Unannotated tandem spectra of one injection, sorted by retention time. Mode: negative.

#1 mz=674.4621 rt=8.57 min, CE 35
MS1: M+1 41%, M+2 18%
177.826:2 254.866:2 257.153:7 261.130:17 283.348:2 450.054:2 481.441:3 543.384:5 558.357:2 558.409:100 558.459:3 628.573:4 644.359:2 674.462:59

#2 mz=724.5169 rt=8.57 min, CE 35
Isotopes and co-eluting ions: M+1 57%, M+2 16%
100.934:100 101.934:39 102.932:55 112.986:93 115.921:54 158.976:87 159.976:29 160.974:41 221.238:25 327.692:21 446.497:23 459.195:24 486.957:21 690.595:24

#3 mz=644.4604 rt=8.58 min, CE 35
78.918:100 120.984:9 174.955:19 175.838:9 290.990:9 291.857:9 300.992:9 304.913:20 322.977:8 371.281:9 478.320:10 508.326:23 550.552:8 598.372:18

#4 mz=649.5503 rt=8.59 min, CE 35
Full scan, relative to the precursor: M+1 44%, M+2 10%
84.009:100 128.925:24 419.410:24 481.298:34 544.289:23 564.435:28 564.535:63 609.977:24

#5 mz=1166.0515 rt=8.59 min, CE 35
108.878:48 109.036:53 119.856:52 320.084:89 363.794:97 420.402:96 600.516:100

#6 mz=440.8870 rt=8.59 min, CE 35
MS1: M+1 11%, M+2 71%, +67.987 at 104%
118.146:6 126.955:5 146.960:32 174.955:100 176.117:7 231.912:7 304.913:81

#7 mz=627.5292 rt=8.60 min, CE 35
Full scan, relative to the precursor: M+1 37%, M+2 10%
78.088:76 81.892:74 102.893:74 154.182:73 158.014:92 249.206:86 370.255:100 371.871:79 452.796:85

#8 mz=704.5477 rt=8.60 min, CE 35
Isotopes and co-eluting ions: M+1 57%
112.986:22 139.007:100 174.212:11 293.811:10 369.991:12 424.279:12 637.733:12

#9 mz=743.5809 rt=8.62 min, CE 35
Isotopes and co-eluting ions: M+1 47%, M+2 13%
88.021:13 104.903:14 194.782:23 234.186:27 287.907:26 687.564:32 694.097:30 697.380:100

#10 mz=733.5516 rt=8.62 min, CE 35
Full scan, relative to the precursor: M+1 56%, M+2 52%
88.076:10 94.972:11 143.023:17 148.967:19 181.218:19 474.883:26 532.855:28 555.335:24 597.381:38 627.519:100 687.435:72 687.576:86 694.962:25

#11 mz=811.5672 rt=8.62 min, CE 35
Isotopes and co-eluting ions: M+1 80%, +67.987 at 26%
112.985:100 119.957:19 135.160:21 142.817:25 185.052:25 231.264:33 265.850:25 311.846:30 400.066:38 494.695:31 496.439:27 598.825:28 599.372:33 705.932:29

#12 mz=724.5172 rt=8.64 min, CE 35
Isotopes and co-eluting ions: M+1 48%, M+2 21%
100.934:100 115.921:79 149.856:8 158.976:66 199.846:10 213.194:10 310.263:11 407.112:10 558.459:11

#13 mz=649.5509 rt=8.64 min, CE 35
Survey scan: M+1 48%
78.914:50 84.009:100 239.241:47 347.856:51 355.728:51

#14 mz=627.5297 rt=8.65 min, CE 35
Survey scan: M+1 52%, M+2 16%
282.233:82 349.676:92 454.707:99 471.041:100

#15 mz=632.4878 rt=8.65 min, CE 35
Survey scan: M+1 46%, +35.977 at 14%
126.080:3 145.891:3 154.917:2 312.321:2 356.279:100 356.952:3 437.903:3

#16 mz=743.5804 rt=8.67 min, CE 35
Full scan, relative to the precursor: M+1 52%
115.018:20 137.829:25 137.837:29 237.288:30 302.864:36 406.721:40 407.498:34 495.266:40 697.381:100 712.632:43

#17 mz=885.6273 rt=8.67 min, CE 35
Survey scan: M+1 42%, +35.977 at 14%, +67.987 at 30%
95.099:24 112.985:100 121.954:27 186.122:42 229.086:38 294.778:43 361.823:43 664.525:54 694.510:54 757.621:63

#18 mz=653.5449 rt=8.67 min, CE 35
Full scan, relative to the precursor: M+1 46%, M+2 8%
106.937:88 145.134:93 150.948:97 187.924:85 457.704:97 481.992:83 583.284:100

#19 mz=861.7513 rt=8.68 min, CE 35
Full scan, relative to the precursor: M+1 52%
94.942:5 124.963:6 156.085:9 181.081:9 275.972:8 281.247:26 289.116:9 297.242:76 299.257:33 303.322:9 861.751:100

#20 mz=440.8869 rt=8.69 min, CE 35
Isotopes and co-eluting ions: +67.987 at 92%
71.066:5 82.996:6 138.154:6 146.960:38 153.115:7 174.955:98 187.888:7 304.913:100 373.811:7

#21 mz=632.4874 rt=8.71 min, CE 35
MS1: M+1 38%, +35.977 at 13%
92.897:3 114.087:3 121.004:3 259.037:3 266.090:3 356.279:100 377.660:3 522.136:3 539.929:3

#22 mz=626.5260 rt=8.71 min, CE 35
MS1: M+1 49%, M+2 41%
101.027:87 139.833:71 300.785:93 369.242:92 507.086:100 511.880:91 513.219:79

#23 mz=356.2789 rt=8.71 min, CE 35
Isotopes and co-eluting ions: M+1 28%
67.966:18 70.891:13 75.943:14 89.954:17 121.065:13 138.059:14 201.044:13 208.891:13 254.182:15 316.315:14 356.279:100

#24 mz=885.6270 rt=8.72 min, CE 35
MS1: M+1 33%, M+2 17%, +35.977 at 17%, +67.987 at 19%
99.927:35 112.985:100 129.936:52 133.856:44 139.879:42 142.965:43 143.829:39 154.154:52 171.169:49 371.449:61 683.734:69 757.622:92 758.137:84 881.611:59

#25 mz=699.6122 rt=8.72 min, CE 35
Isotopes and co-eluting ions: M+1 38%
224.768:50 241.766:57 284.867:54 318.312:57 323.056:56 586.357:62 651.362:62 653.596:100 684.512:51

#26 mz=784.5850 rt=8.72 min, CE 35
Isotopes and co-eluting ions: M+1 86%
112.985:73 112.989:15 131.086:16 134.982:15 148.961:15 285.004:19 295.263:100 305.239:21 473.155:21 516.392:21 596.177:26 629.870:22 670.595:28 784.582:36

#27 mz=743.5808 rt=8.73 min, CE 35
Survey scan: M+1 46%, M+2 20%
178.059:38 201.130:40 213.864:40 222.092:39 280.732:38 341.672:41 380.697:38 403.115:51 583.483:50 697.383:100

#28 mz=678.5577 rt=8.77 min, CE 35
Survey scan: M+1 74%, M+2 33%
89.881:67 94.015:70 112.985:72 166.987:71 269.892:80 399.232:100 479.153:80

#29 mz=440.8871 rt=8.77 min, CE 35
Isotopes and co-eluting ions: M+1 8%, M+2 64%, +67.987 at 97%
108.971:6 113.069:5 115.922:5 133.984:5 146.960:31 159.803:5 174.955:100 175.825:5 304.913:80 326.010:5 419.252:7

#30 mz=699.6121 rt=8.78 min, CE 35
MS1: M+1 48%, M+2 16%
86.966:78 110.112:81 209.155:74 220.788:77 294.209:100 615.711:86

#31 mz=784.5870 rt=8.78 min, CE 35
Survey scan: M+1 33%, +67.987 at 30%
94.059:14 112.985:43 155.077:20 166.152:21 295.262:100 301.016:27 544.406:27 575.832:30 632.219:26 784.584:69

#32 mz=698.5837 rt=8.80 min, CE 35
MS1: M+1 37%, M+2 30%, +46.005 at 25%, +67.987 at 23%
152.166:33 172.824:36 199.133:28 497.722:30 698.589:100

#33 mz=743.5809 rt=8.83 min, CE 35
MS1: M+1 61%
119.050:32 124.060:26 159.125:32 180.023:38 375.291:38 509.735:38 618.169:40 625.968:38 697.380:72 697.619:100 713.242:45 733.077:47

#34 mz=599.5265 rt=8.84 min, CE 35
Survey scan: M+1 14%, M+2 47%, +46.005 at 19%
88.986:23 96.890:23 304.018:21 406.097:24 463.271:100 477.715:22 553.322:43

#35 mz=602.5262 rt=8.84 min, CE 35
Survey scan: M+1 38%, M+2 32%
117.096:31 166.002:40 193.107:38 323.751:42 563.618:42 602.526:100

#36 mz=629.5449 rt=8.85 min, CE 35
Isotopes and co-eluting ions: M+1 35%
117.986:83 149.156:88 288.025:90 363.027:89 372.022:87 399.325:92 408.135:100 485.391:87

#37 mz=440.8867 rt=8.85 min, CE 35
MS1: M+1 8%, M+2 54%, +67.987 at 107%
71.889:5 122.141:4 146.960:32 174.955:100 304.913:80 414.435:5

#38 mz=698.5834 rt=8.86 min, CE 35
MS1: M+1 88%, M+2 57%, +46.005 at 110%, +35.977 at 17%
120.149:41 176.147:40 227.289:41 342.060:55 373.011:50 436.393:52 576.271:40 698.590:100

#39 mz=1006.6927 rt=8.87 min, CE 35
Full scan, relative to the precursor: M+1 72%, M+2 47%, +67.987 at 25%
125.905:10 129.958:12 154.940:14 256.254:13 358.932:18 559.940:17 710.954:15 832.994:15 942.779:25 970.718:58 1006.691:100

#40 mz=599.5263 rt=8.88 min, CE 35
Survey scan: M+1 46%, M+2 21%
83.586:10 115.971:8 126.247:7 149.456:7 173.406:100 222.396:7 232.529:7 463.271:21

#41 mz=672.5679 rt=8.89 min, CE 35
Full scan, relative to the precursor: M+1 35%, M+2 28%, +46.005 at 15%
106.993:99 110.869:83 201.253:80 213.097:81 288.869:93 452.073:91 644.234:90 672.567:100

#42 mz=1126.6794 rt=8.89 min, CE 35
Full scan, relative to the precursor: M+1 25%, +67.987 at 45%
121.935:43 176.068:68 218.771:64 287.731:64 376.986:63 448.949:64 467.519:61 494.348:64 553.149:82 825.873:75 944.707:100

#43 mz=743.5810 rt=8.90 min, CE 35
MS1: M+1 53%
327.310:41 383.766:41 578.356:47 657.679:44 672.263:45 697.382:100

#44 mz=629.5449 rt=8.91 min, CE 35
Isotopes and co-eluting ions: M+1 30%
77.026:89 82.902:83 99.875:81 229.048:80 314.736:92 401.384:88 455.229:88 461.429:84 583.297:100

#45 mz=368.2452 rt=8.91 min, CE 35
75.009:27 133.922:23 135.936:27 199.045:32 224.076:68 266.314:26 268.066:40 296.097:38 311.780:26 315.376:26 324.092:100

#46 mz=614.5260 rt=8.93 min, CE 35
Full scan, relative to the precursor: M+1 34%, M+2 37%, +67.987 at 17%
79.934:10 112.235:7 173.406:100 178.329:8 552.548:9

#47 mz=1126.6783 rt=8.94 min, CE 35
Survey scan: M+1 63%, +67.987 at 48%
123.016:61 148.152:68 173.209:77 506.458:92 575.027:96 1086.137:100

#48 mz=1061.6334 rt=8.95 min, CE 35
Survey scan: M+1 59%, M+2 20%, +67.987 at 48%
112.985:100 180.973:43 231.946:35 245.738:32 248.959:61 250.971:51 289.934:36 305.280:36 475.156:38 648.416:40 797.650:52 813.018:45

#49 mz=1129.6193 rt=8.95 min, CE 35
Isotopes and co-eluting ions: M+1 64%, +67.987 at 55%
108.021:37 111.924:30 112.985:100 115.100:39 151.122:50 199.784:46 248.959:54 250.772:56 255.088:51 259.300:51 298.994:62 322.683:57

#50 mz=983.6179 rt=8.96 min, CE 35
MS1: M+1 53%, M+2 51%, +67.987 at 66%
102.956:59 139.142:20 148.031:25 149.953:28 158.891:22 162.824:28 188.945:26 220.124:26 409.679:35 516.923:30 559.355:29 797.650:100

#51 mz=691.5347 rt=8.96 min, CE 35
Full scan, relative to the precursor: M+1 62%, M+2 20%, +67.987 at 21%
107.056:2 112.985:6 135.046:2 135.913:2 144.174:2 268.030:2 345.744:2 610.509:3 628.521:64 645.524:3 646.531:100 651.467:3

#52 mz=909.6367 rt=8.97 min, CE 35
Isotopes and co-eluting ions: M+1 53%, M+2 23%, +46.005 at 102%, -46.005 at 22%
93.044:21 96.960:100 102.061:25 125.927:35 146.007:35 152.879:32 217.938:40 218.762:44 224.829:41 251.143:44 451.813:48 626.646:47 863.768:83 909.636:62

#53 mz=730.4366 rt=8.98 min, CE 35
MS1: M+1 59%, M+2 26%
264.724:4 367.972:4 376.241:7 447.280:5 448.278:7 462.288:33 463.290:51 464.202:5 552.339:17 553.341:76 594.385:14 595.388:58 685.439:100

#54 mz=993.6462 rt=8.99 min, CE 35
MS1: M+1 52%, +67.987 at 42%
112.985:97 141.087:6 153.808:9 168.043:7 180.972:24 213.217:8 237.117:9 376.108:9 383.210:12 450.871:7 548.664:8 609.191:8 797.652:100 920.991:10

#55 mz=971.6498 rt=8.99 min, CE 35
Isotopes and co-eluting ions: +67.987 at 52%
99.003:54 109.118:59 113.944:67 135.085:84 143.872:73 147.831:97 151.938:75 157.003:98 164.140:77 288.229:97 346.730:100

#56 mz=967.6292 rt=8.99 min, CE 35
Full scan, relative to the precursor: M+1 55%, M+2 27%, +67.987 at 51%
109.003:15 112.985:100 113.031:16 172.945:26 180.972:32 282.765:24 771.633:60

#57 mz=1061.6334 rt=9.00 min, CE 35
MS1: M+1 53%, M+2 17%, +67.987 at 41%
112.985:100 248.960:24 259.919:20 334.661:21 360.865:21 443.218:20 797.655:24 1055.393:23

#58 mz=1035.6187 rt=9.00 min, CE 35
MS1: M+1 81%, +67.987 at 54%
104.061:23 112.985:100 338.040:44 434.671:38

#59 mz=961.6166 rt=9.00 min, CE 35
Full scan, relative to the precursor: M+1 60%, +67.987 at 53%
96.971:13 109.060:12 116.878:13 130.938:17 146.960:70 159.083:19 165.075:16 170.150:15 174.955:100 287.750:18 592.376:20 597.009:21 623.697:23

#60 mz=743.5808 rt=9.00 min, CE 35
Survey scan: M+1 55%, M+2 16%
90.079:22 210.848:40 279.855:45 293.267:60 676.039:54 697.380:100

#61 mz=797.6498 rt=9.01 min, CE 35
101.028:22 109.993:22 186.109:35 320.004:34 361.013:32 438.486:29 619.404:100 751.501:92 771.913:38

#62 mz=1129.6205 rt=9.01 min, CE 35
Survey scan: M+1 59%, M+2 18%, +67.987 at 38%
112.985:100 114.963:47 115.156:40 129.000:45 208.230:61 213.190:79 222.271:69 371.650:73 444.844:74 801.858:83 1056.233:78

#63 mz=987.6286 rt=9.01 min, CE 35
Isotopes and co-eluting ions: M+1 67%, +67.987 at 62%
118.966:11 124.049:8 126.050:8 127.997:8 128.088:8 129.148:8 146.960:52 174.955:100 213.036:11 214.053:11 277.698:11 446.727:12 589.523:13 941.781:66

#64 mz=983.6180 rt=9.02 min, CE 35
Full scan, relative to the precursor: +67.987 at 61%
102.956:100 170.191:45 191.198:43 234.884:51 237.191:46 366.854:53 466.182:50 487.932:58 797.647:82 875.860:56

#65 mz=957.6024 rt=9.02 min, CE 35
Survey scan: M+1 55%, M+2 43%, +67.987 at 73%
96.058:26 102.956:30 148.000:34 171.961:33 191.960:30 196.157:35 205.805:34 306.815:37 437.174:47 459.290:39 557.620:37 731.764:40 771.633:100 911.651:85

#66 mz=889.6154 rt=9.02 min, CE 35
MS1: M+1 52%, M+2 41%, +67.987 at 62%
95.943:19 97.965:21 102.956:58 125.999:22 138.899:23 159.889:25 161.979:28 266.987:29 292.727:30 404.861:31 481.253:35 729.478:33 768.083:34 771.633:100

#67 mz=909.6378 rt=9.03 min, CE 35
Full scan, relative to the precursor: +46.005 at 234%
96.959:69 97.919:48 105.091:41 120.900:61 132.015:48 146.001:59 153.017:80 191.843:67 226.031:77 239.008:66 279.830:81 564.896:83 788.742:100

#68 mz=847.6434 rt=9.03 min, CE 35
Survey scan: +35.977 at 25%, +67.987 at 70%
113.881:2 123.120:2 141.147:3 168.042:13 546.730:3 659.522:4 692.301:4 797.565:5 797.651:100 801.663:5

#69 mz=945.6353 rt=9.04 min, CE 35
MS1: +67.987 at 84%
106.945:35 109.899:40 112.985:100 120.848:38 149.893:48 182.186:56 185.020:63 431.300:61 528.250:67 903.384:74 918.018:67 930.222:72

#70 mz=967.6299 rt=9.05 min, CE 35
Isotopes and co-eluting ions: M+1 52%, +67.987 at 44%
112.985:100 168.041:10 170.204:9 180.111:9 180.972:22 209.993:8 269.107:8 406.155:11 573.534:10 771.635:60 891.731:10

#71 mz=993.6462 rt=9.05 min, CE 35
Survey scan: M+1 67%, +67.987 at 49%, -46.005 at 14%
112.985:100 124.022:15 124.964:18 168.042:20 175.024:19 225.235:28 345.302:25 384.355:23 797.653:70

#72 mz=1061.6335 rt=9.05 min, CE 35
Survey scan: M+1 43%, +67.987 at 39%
109.027:47 112.985:100 135.890:55 147.945:63 234.185:65 248.958:74 349.276:78 377.042:76 386.915:90 522.792:81 528.079:75 548.200:74 809.604:81 1021.410:79

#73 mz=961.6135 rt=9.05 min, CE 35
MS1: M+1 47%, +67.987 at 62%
100.114:5 103.113:5 146.960:48 174.955:100 227.792:9 359.214:9 371.378:10 910.967:10

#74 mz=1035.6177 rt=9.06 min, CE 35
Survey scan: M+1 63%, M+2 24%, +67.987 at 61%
105.096:17 109.994:14 112.985:100 129.167:16 129.869:17 261.108:22 266.269:27 300.077:33 819.262:25 860.989:30

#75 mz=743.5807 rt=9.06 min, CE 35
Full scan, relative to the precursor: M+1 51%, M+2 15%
114.917:13 118.130:14 126.880:20 128.169:17 131.962:17 133.892:18 140.011:20 311.220:22 342.919:26 346.360:21 488.041:24 488.218:27 697.380:76 697.616:100

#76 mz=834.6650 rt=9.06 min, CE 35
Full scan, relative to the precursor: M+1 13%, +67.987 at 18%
157.071:5 168.042:9 190.233:4 192.170:4 261.893:4 486.426:4 493.682:5 656.552:17 772.636:9 773.642:10 774.645:100 774.721:8 788.441:8 788.650:14

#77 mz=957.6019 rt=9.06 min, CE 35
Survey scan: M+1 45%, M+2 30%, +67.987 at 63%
102.956:44 129.111:31 276.955:40 321.393:45 455.456:50 513.481:41 771.634:100 821.586:63 911.642:98

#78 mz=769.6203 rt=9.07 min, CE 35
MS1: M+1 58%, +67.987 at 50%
115.928:4 115.958:4 137.147:4 140.011:15 145.005:4 191.177:6 192.137:7 429.933:6 432.471:6 568.463:6 675.212:6 684.609:7 705.494:28 769.620:100

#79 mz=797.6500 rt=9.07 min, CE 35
118.129:13 137.890:15 199.230:21 203.831:20 338.253:19 560.399:22 619.405:100 751.500:81

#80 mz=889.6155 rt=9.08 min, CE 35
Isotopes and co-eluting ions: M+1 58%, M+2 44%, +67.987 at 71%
100.017:38 102.956:55 120.053:40 200.780:62 261.230:52 771.637:100

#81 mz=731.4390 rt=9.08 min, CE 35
130.051:6 171.187:5 267.233:5 374.292:22 375.296:14 462.288:26 463.290:34 480.299:7 552.340:14 553.341:42 594.380:5 595.389:34 685.438:71 685.620:100

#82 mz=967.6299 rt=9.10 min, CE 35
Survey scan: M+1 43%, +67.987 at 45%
105.964:16 112.985:100 128.105:17 142.951:18 185.181:21 327.065:32 470.371:26 533.754:27 771.635:95 780.200:28 788.399:26

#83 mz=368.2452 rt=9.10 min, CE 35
80.034:24 87.865:24 160.074:22 182.789:24 192.215:24 224.077:64 296.097:58 315.385:27 324.092:100 354.954:24

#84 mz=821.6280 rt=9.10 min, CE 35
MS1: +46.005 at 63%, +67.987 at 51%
101.985:7 102.070:7 117.908:8 195.988:11 199.864:10 207.993:9 213.965:10 226.891:10 408.960:10 518.491:10 576.731:11 599.386:12 702.370:11 771.635:100

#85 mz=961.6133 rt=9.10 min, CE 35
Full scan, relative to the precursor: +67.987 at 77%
114.078:32 116.925:27 129.015:30 142.997:31 146.960:61 174.955:100 214.077:38 232.209:35 243.043:43 369.393:40 377.720:45 404.767:51 577.507:43

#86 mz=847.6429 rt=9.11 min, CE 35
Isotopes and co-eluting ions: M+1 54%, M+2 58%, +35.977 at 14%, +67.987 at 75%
120.038:3 168.042:16 209.769:5 301.121:5 330.109:5 344.945:5 362.091:6 391.948:6 404.742:6 472.375:5 507.160:6 572.768:5 669.569:6 797.652:100

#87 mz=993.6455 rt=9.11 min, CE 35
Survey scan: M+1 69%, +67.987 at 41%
112.985:100 200.210:35 252.035:44 508.476:41 798.655:78

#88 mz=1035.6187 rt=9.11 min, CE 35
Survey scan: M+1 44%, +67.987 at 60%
112.985:60 118.062:47 132.860:47 258.156:68 293.776:76 310.284:78 313.760:73 323.895:68 353.033:71 410.107:72 529.222:73 562.334:75 607.914:82 798.690:100

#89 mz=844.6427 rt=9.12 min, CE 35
96.974:19 123.858:31 146.881:29 179.955:31 185.813:29 199.839:34 222.111:35 322.242:38 395.889:37 520.396:42 656.991:40 799.645:100

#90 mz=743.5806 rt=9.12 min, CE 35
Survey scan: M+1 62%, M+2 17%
89.923:28 92.006:26 104.047:37 122.047:33 140.011:49 185.123:50 226.862:58 251.870:56 277.899:69 296.956:51 330.026:53 698.386:77 698.621:100

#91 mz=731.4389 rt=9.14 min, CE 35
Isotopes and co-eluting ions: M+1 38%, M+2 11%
99.869:6 151.882:6 222.740:6 262.828:7 388.204:6 462.288:39 463.290:49 477.483:6 552.338:16 553.341:61 594.386:7 595.388:51 685.439:100 685.621:43

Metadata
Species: Homo sapiens
Mass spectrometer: Obitrap ID-X Tribrid
Material: tibial bone
Method: HILIC, negative ESI, metabolomics
Time: 790 days post-mortem
Clinical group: deceased body donor
Decomposition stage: Skeletonised
Data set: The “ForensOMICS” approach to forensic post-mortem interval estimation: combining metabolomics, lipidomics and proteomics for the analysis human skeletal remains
